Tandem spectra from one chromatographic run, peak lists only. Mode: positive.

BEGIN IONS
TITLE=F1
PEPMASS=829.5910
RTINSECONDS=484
184.0712 5
277.2101 5
305.2552 4
426.2748 69
427.2791 100
428.2816 23
485.3677 4
486.3484 5
END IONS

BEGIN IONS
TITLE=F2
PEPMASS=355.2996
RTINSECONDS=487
81.0680 17
91.0522 22
93.0697 43
95.0848 100
105.0693 24
107.0861 36
109.0985 53
119.0848 40
121.0989 34
123.1158 40
133.1001 42
135.1140 15
137.1319 22
147.1157 32
161.1312 56
175.1526 17
245.2253 31
263.2406 45
END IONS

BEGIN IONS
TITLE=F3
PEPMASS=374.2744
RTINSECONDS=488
107.0839 6
109.0995 11
121.0974 5
131.0001 21
135.1146 4
147.1155 7
149.0103 18
167.0201 21
223.0449 5
319.1935 28
337.2046 100
338.2103 13
339.2018 5
355.2050 5
355.2258 5
END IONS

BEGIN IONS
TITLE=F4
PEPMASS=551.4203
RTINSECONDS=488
95.0846 7
107.0838 6
123.1135 5
131.0010 14
149.0111 13
167.0207 19
175.1458 5
197.1203 12
206.1220 7
223.0502 8
243.1449 7
263.2322 11
319.1948 24
337.2047 100
337.2753 9
338.2083 15
355.2197 8
374.2550 5
END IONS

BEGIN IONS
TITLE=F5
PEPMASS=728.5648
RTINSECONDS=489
197.1200 4
337.2044 14
374.2568 18
374.7578 11
375.2528 9
377.2651 100
378.2683 12
END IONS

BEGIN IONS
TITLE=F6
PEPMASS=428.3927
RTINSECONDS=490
85.0280 52
86.0316 10
135.1140 9
144.1023 18
147.1167 15
149.0945 29
151.0745 93
159.1179 10
165.0887 33
177.0907 100
191.1094 74
205.1219 75
217.1216 13
311.2944 50
312.2964 11
337.2063 42
338.2032 15
369.3028 33
END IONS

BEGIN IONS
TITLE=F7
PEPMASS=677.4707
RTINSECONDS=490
90.0585 18
110.1049 20
151.1017 18
152.0475 26
184.0739 68
219.0238 21
249.1394 21
253.0278 23
321.2150 20
323.1992 22
337.2083 67
338.2130 25
367.2663 23
508.5022 52
619.4345 100
675.4635 24
END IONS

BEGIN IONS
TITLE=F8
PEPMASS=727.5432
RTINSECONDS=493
375.2487 100
376.2517 33
377.2632 18
725.4244 4
END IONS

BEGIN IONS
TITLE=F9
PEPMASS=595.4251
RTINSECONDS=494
136.1184 4
317.1287 4
317.1779 86
318.1849 25
319.1892 4
335.1903 100
336.1903 24
337.1938 4
339.2908 8
358.2071 5
END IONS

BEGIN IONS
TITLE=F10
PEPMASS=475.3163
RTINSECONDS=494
165.0896 23
178.0889 4
205.1210 11
251.0030 6
251.0456 100
252.0478 14
307.1078 78
308.1096 15
363.1231 5
363.1728 52
364.1735 10
419.2272 5
472.3463 16
473.3515 5
END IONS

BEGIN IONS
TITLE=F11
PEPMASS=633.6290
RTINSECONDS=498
81.0670 11
95.0838 100
97.0992 34
109.1009 72
110.1047 14
111.1155 35
123.1158 75
125.1301 12
137.1322 35
151.1453 12
165.1641 12
207.2065 10
263.2750 44
281.2839 39
282.2881 19
299.2941 28
335.1851 23
631.4473 14
END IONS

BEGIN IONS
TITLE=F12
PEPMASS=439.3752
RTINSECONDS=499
107.0854 25
109.1012 21
119.0845 26
121.0995 24
133.0992 25
135.1146 17
147.1164 19
149.1312 24
163.1483 19
175.1464 27
189.1641 78
190.1663 15
191.1804 41
201.1648 32
203.1796 100
204.1844 20
205.1930 25
215.1796 18
END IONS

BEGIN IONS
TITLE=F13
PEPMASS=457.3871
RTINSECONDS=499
95.0842 8
107.0849 7
109.1001 8
119.0855 10
121.1006 11
135.1151 7
147.1156 10
161.1310 9
163.1473 11
175.1486 8
177.1616 7
189.1635 32
191.1789 42
203.1783 100
204.1802 10
205.1911 8
231.2101 7
249.1868 8
END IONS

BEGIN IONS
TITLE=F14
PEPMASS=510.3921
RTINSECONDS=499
95.0855 12
123.1154 20
133.1024 17
135.1160 24
142.0262 77
145.0988 13
147.1163 77
149.1317 20
161.1317 44
163.1503 16
175.1476 24
189.1627 12
215.1801 16
229.1945 14
233.2279 15
243.2088 21
369.3509 100
370.3513 17
END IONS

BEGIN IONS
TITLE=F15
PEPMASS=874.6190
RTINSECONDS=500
208.0644 6
339.2683 10
340.2791 5
357.2804 12
464.2822 100
465.2868 24
466.2837 9
END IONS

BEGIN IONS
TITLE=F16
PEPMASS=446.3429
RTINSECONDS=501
119.0473 14
120.0106 12
123.0425 21
135.1138 10
136.0758 100
137.0800 15
147.0437 18
149.0959 38
150.0925 10
165.0527 81
165.0931 55
166.0566 15
166.0930 12
177.0933 14
177.1602 9
182.0804 54
191.1059 13
205.1196 12
END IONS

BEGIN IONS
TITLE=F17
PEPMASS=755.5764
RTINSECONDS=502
184.0720 4
374.3005 23
375.2490 100
375.3039 11
376.2520 21
401.2633 6
403.2817 53
404.2841 20
END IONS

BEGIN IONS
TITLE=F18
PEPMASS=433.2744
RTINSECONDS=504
94.0735 4
95.0849 12
112.9984 4
132.0940 5
135.1140 6
151.0759 100
152.0774 9
159.1170 5
189.0923 5
191.0867 5
191.1068 14
199.1217 4
217.1202 6
224.1109 4
373.2347 17
374.2339 6
375.2379 4
386.3311 5
END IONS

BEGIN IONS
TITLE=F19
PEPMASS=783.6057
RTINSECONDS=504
184.0728 10
401.2678 6
403.2808 100
404.2845 23
405.2895 5
END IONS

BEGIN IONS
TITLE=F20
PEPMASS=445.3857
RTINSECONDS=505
137.0950 8
149.0946 4
165.0903 100
166.0934 10
177.0895 6
189.0899 5
203.1060 17
END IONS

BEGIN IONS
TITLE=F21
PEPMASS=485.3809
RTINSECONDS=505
95.0905 36
114.0917 44
125.0217 39
165.0916 91
223.0574 37
224.0650 43
225.0894 38
227.0402 100
299.0734 41
300.0590 58
301.0515 36
321.2764 99
322.2708 63
356.3273 79
390.2677 35
482.3692 63
483.3065 36
483.3476 93
END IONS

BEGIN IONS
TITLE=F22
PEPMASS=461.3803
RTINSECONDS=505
149.0965 12
164.0812 10
165.0906 96
166.0971 22
178.0999 9
191.0723 9
191.1058 10
203.1059 100
205.1223 14
223.0641 31
225.0414 78
226.0431 11
229.1208 15
281.0532 10
285.0063 10
299.0599 78
300.0612 9
444.3616 17
END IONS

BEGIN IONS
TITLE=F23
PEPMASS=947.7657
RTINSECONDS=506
484.3513 32
485.3582 100
486.3618 31
487.3644 5
END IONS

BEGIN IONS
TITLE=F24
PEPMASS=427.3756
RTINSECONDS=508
149.0948 10
161.1405 5
165.0910 100
166.0941 9
177.0906 11
189.0910 35
190.1007 10
191.1016 7
192.1065 6
203.1062 62
204.1080 16
205.1225 13
216.1132 7
217.1204 5
231.1313 6
367.2132 5
368.2359 5
410.3050 8
END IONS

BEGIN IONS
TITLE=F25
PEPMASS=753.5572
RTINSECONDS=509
375.2503 95
376.2543 18
401.2658 100
402.2704 31
403.2773 9
END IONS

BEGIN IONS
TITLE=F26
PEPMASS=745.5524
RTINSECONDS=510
375.2494 100
376.2532 25
393.2607 96
394.2644 24
END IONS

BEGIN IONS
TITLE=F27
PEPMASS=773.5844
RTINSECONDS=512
393.2599 100
394.2641 23
395.2664 4
401.2707 6
403.2811 71
404.2825 16
END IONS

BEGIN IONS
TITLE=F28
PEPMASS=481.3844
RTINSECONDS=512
123.1171 21
137.1221 18
161.1295 31
165.0895 39
191.1072 26
227.1046 88
243.0622 24
299.0702 35
317.2527 21
321.2759 36
397.3080 24
411.3426 35
419.2765 18
451.3585 100
479.3065 20
END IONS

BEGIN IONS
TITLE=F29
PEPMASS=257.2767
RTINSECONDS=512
88.0720 17
89.0555 8
96.0781 8
102.0908 100
104.9393 8
116.1042 21
130.1194 11
130.9778 8
135.1158 12
140.9836 8
144.1382 26
172.1687 14
186.1858 15
214.2229 10
225.8862 12
228.8848 13
238.2496 12
END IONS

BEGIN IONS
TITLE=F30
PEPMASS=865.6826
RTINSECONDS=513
321.2737 6
403.2787 30
404.2844 8
483.3413 10
484.3509 21
485.3572 100
486.3598 31
487.3652 5
END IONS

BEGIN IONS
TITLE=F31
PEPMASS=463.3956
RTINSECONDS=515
123.0801 4
149.0977 6
151.0819 4
159.1219 4
164.0836 7
165.0909 40
166.0999 12
178.0988 8
179.0714 4
179.1060 6
191.1073 7
203.1048 11
205.1216 100
206.1256 12
225.0434 6
444.3596 8
END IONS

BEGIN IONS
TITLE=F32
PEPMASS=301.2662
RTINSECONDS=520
81.0718 10
91.0523 20
93.0686 21
95.0478 100
95.0841 16
105.0688 39
107.0478 17
107.0827 21
109.0998 10
117.0686 13
119.0834 14
131.0831 13
143.0812 11
145.1020 17
147.1164 11
157.1031 13
175.1433 9
185.1328 10
END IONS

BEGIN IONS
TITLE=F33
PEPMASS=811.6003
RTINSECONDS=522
184.0722 6
401.2654 24
402.2684 6
433.2919 100
434.2937 24
435.3018 5
END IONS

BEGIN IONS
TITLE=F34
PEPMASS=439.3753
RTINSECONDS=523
95.0852 11
107.0838 11
109.1005 12
119.0839 13
121.1004 12
133.0988 12
135.1153 11
147.1150 13
149.1301 14
161.1309 12
163.1462 10
175.1475 14
189.1624 51
191.1775 49
201.1622 19
203.1786 100
204.1828 12
205.1932 15
END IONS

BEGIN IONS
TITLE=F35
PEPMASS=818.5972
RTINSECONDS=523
277.2135 8
401.2643 28
402.2699 6
437.1950 4
440.2879 100
441.2913 24
442.2985 4
443.3051 5
END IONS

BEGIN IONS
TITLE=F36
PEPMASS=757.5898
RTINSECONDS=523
184.0749 6
379.2811 21
380.2827 4
401.2652 100
402.2700 27
END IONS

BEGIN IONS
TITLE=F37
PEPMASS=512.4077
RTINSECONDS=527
81.0677 5
109.1018 7
123.1106 5
135.1144 6
142.0259 100
160.0737 4
163.1462 5
256.2609 17
283.2624 22
284.2697 7
END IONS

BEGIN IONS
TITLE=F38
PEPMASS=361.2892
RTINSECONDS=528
91.0528 43
95.0474 100
95.0853 31
105.0680 17
107.0492 28
109.1001 21
117.0682 19
119.0836 31
121.0627 33
121.1008 24
129.0690 19
131.0849 30
135.1164 20
143.0841 28
145.1013 26
149.0949 17
157.1002 20
185.1298 18
END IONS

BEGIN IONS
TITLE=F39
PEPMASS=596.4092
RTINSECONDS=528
95.0484 26
113.0584 64
135.1159 24
147.1163 20
169.0154 20
183.0310 29
187.0242 38
197.0451 23
235.0616 24
237.0767 24
301.2515 100
302.2534 23
319.2597 24
333.1711 81
334.1768 30
335.1677 34
373.1805 46
435.2023 31
END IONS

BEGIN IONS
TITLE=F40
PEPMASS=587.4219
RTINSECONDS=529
113.0592 29
188.1111 12
209.1190 94
218.1263 94
219.0169 20
219.1269 8
301.2543 8
333.2085 13
357.2080 29
361.1981 10
375.2188 100
376.2200 18
398.2572 21
398.7601 15
399.2210 26
417.2294 32
418.2365 9
558.0170 9
END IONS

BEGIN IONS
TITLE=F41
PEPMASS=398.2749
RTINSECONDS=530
91.0525 17
93.0667 13
95.0481 31
98.9749 14
105.0696 13
107.0826 13
113.0580 100
116.9835 19
125.0195 34
127.0746 18
133.0982 23
197.1213 14
219.0153 15
333.2103 54
334.2166 14
357.2085 27
375.2198 88
376.2182 16
END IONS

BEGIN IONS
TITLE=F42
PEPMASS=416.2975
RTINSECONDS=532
95.0855 14
107.0851 12
108.0444 14
109.0994 17
134.0234 12
136.0386 100
151.0755 32
152.0338 74
154.0495 25
180.0264 13
204.0636 19
218.0811 24
222.0739 12
232.0989 17
236.0902 25
246.1148 13
250.1073 22
331.2130 15
END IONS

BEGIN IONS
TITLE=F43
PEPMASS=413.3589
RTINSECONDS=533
107.0836 9
135.0819 8
136.0396 55
151.0753 100
152.0336 28
154.0484 10
165.0910 22
177.0962 17
191.1064 58
203.1064 13
204.0641 11
205.1227 27
217.1232 10
218.0821 8
219.1380 9
232.0948 16
264.1219 8
331.2150 13
END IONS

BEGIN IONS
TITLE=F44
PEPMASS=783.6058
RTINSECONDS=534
184.0726 8
401.2652 100
402.2678 27
405.2962 78
406.3001 6
END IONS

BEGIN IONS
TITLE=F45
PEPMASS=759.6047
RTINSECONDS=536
184.0730 6
377.2652 100
378.2690 23
405.2967 77
406.3007 18
END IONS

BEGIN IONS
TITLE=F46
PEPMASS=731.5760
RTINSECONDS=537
349.2717 15
377.2644 100
378.2712 22
405.2986 12
406.3043 5
END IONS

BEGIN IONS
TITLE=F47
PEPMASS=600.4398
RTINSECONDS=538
133.0995 41
145.0996 49
157.0999 59
159.1159 38
161.0942 29
165.0897 88
171.1175 33
185.1315 45
197.1318 40
203.1432 68
207.1360 32
211.1455 31
221.1530 100
233.1535 46
237.1501 35
247.1680 30
303.1927 38
352.2388 56
END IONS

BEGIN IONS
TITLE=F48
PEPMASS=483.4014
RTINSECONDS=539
98.0925 25
121.1005 27
133.1000 42
135.1158 22
186.0665 24
197.0877 16
205.0373 20
206.1131 18
321.2791 41
481.3230 50
481.3595 100
END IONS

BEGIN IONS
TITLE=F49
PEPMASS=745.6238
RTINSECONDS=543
184.0724 10
207.0699 5
229.0309 5
289.1301 4
361.2627 5
362.1754 5
362.2940 5
363.2908 16
364.2859 4
365.1370 17
366.1376 7
377.2063 4
405.2962 100
406.2989 22
END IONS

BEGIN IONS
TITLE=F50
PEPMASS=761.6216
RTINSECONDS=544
377.2649 18
378.2708 6
379.2805 45
380.2839 9
405.2964 100
406.2991 26
END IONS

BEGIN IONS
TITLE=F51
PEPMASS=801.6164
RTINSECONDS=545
405.2971 58
406.2980 15
416.2832 5
417.2592 5
419.2758 100
420.2789 22
421.2842 6
445.3362 6
END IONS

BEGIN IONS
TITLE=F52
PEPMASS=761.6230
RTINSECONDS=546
184.0721 6
377.2658 60
378.2691 17
379.2805 33
380.2848 7
401.2669 6
402.2660 4
405.2961 100
406.3002 26
END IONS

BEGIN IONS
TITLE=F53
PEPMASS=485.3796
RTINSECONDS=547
321.2752 100
322.2789 23
483.3437 10
483.3803 6
END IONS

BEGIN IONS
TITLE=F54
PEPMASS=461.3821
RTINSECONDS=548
137.0956 7
149.0953 11
163.1106 5
164.0823 15
165.0900 100
166.0934 12
177.0890 8
191.1063 11
205.1220 16
219.1368 4
444.3562 12
END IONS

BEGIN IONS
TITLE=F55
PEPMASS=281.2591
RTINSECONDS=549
91.0526 47
93.0682 47
95.0844 100
97.0645 23
97.1000 28
105.0689 64
107.0834 67
109.0999 95
119.0839 78
121.1001 53
123.1155 20
133.0997 62
135.1143 40
147.1177 76
151.1111 23
161.1319 40
175.1469 35
245.2252 39
END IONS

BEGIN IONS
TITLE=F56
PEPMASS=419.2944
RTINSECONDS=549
107.0834 36
135.1140 20
137.1339 19
140.8941 43
155.0895 20
158.9048 20
161.1312 21
165.0901 30
175.9065 18
203.1047 21
255.2101 28
295.1474 28
333.1729 24
335.1888 24
359.2556 100
377.1379 18
416.3129 28
417.3216 76
END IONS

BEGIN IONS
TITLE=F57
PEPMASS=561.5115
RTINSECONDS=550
95.0838 57
97.0995 35
109.1007 54
119.0845 37
121.0998 47
123.1149 43
133.0995 63
135.1152 43
147.1163 57
149.1314 33
151.1470 31
161.1322 48
163.1475 43
165.1270 29
175.1472 44
189.1637 38
245.2259 100
263.2361 82
END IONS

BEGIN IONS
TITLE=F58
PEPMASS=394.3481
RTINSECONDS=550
81.0662 8
86.0945 68
91.0548 16
95.0850 26
97.0638 12
107.0856 8
109.1029 13
119.0826 16
121.0974 11
123.1139 11
132.1008 100
133.1007 31
135.1141 28
137.1314 10
147.1159 27
175.1475 21
209.0750 7
263.2339 9
END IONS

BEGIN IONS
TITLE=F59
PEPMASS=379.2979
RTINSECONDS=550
93.0722 37
134.9949 41
142.9759 45
157.0029 42
174.9896 53
176.9839 44
179.1425 50
185.0124 60
189.0001 74
191.0396 38
207.0097 38
211.0230 35
225.0431 100
229.0282 35
235.0814 35
337.1982 47
339.2206 38
377.2730 43
END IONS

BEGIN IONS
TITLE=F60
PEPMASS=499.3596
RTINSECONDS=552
103.0425 43
121.0670 33
140.0685 60
159.9801 43
173.1286 38
175.1093 50
184.0724 86
187.0526 38
187.1511 46
259.0399 56
333.1778 38
337.2002 57
441.1759 66
481.3216 50
483.3519 85
496.3562 37
497.3317 100
497.3697 62
END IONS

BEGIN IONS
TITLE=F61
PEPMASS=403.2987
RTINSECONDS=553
116.9727 72
121.1026 49
129.0652 46
166.9890 60
173.1352 43
185.0130 46
208.9928 62
211.1003 42
241.0376 68
245.0344 100
247.9362 51
259.0446 72
327.9821 46
335.1679 42
355.1993 45
356.9468 42
373.9657 54
401.2114 42
END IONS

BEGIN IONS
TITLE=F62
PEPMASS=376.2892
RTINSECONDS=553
109.1012 6
111.1205 5
121.1001 11
131.0030 5
135.1122 9
149.0105 9
167.0249 16
223.0503 15
321.2055 19
322.2151 5
339.2206 100
340.2201 25
341.2253 7
357.2267 23
358.2337 7
END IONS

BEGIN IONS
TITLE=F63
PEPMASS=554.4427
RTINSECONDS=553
131.0022 7
135.1147 13
149.0103 18
167.0159 10
170.1535 9
223.0476 34
244.1510 14
265.2520 15
271.1511 11
321.2115 12
339.2211 100
339.2881 9
340.2166 27
357.2339 32
376.2758 19
376.7750 15
395.2460 14
413.2627 9
END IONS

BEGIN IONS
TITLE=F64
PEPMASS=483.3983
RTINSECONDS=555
91.0566 5
105.0652 6
154.0567 5
187.0269 7
237.0981 5
262.1759 5
321.2784 12
335.2599 13
383.3061 6
399.3423 10
451.3406 10
463.3491 13
465.2976 7
465.3278 9
465.3848 8
466.3374 10
481.2628 8
481.3624 100
END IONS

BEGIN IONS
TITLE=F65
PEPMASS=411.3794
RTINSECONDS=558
95.0845 58
109.1001 73
119.0850 54
121.1001 60
133.0997 65
135.1151 63
147.1164 69
149.1307 68
161.1309 57
163.1488 37
175.1476 100
177.1624 61
187.1495 45
189.1631 57
191.1787 57
201.1638 77
203.1785 97
243.2111 37
END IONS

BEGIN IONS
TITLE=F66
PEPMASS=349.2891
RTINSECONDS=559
109.0649 6
123.0795 12
179.1421 100
180.1457 22
193.1557 6
END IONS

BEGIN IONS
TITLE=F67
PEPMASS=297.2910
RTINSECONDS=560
91.0534 17
93.0679 70
95.0839 54
97.0635 42
97.0994 29
107.0845 78
109.0993 43
111.0792 33
121.0993 94
125.0941 17
135.1151 100
139.1107 15
149.1315 54
163.1465 21
177.1632 15
191.1766 15
247.2411 29
265.2525 21
END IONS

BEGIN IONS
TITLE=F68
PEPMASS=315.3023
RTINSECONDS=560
93.0681 61
95.0838 72
97.0638 33
97.1006 45
107.0844 77
109.0990 63
111.0794 51
121.1002 61
125.0968 19
135.1154 100
139.1117 20
149.1312 76
153.1259 19
163.1459 35
177.1652 22
191.1805 23
247.2404 56
265.2519 40
END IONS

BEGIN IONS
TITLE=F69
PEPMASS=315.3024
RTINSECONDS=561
93.0669 41
95.0836 45
97.0633 31
97.1002 25
107.0825 66
109.0997 50
111.0794 41
121.0990 74
125.0948 15
135.1157 100
139.1095 17
149.1316 57
153.1255 22
163.1471 19
177.1639 19
191.1754 20
247.2416 51
265.2537 28
END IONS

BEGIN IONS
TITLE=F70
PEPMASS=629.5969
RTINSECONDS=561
95.0846 5
111.1156 6
121.0999 9
135.1154 17
139.1106 6
149.1316 16
153.1268 6
163.1469 11
167.1428 5
177.1630 8
191.1790 7
195.1734 5
247.2413 82
248.2442 14
265.2518 89
266.2546 15
297.2777 100
298.2811 20
END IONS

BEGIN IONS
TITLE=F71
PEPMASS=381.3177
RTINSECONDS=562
91.0526 45
93.0688 45
95.0833 81
105.0686 38
107.0840 58
109.1001 36
113.0592 46
117.0691 34
119.0837 50
121.0997 100
131.0841 49
133.1013 51
135.1152 41
145.0995 75
159.1159 60
173.1300 36
285.2562 82
321.2775 54
END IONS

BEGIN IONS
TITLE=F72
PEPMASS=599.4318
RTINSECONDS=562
135.1160 13
183.0318 15
187.0263 19
195.0669 16
199.0259 12
283.0472 17
303.2670 40
321.2777 100
322.2828 18
335.1869 14
349.2013 14
374.1995 15
375.1981 28
377.1991 13
395.2090 15
437.2177 47
438.2232 24
439.2167 25
END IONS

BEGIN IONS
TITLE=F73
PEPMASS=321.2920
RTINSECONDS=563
81.0675 16
91.0532 49
93.0695 35
95.0858 100
105.0691 38
107.0846 45
109.1003 62
113.0574 43
119.0872 37
121.0998 26
131.0837 28
133.1004 37
135.1146 27
145.1001 37
147.1172 33
159.1146 25
173.1307 22
189.1616 17
END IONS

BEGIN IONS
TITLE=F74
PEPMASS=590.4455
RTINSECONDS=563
98.9733 11
189.1213 12
198.1266 11
210.1274 71
219.0168 19
219.1320 46
321.2767 45
322.2784 12
335.2273 8
359.2246 88
360.2296 18
377.2370 100
378.2392 32
400.2733 30
400.7766 13
401.2361 43
402.2357 11
419.2482 26
END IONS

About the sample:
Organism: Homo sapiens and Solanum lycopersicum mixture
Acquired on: maXis
Study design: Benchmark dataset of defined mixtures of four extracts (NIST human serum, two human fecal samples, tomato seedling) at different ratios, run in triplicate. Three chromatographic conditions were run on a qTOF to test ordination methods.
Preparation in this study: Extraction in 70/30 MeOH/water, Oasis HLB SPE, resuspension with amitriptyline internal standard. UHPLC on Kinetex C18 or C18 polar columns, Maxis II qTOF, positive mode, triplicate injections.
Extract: 70/30 methanol/water, SPE Oasis HLB
Material: mixture of human serum (NIST SRM 1950), human fecal extracts and tomato seedling extract
Serum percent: 0
Title: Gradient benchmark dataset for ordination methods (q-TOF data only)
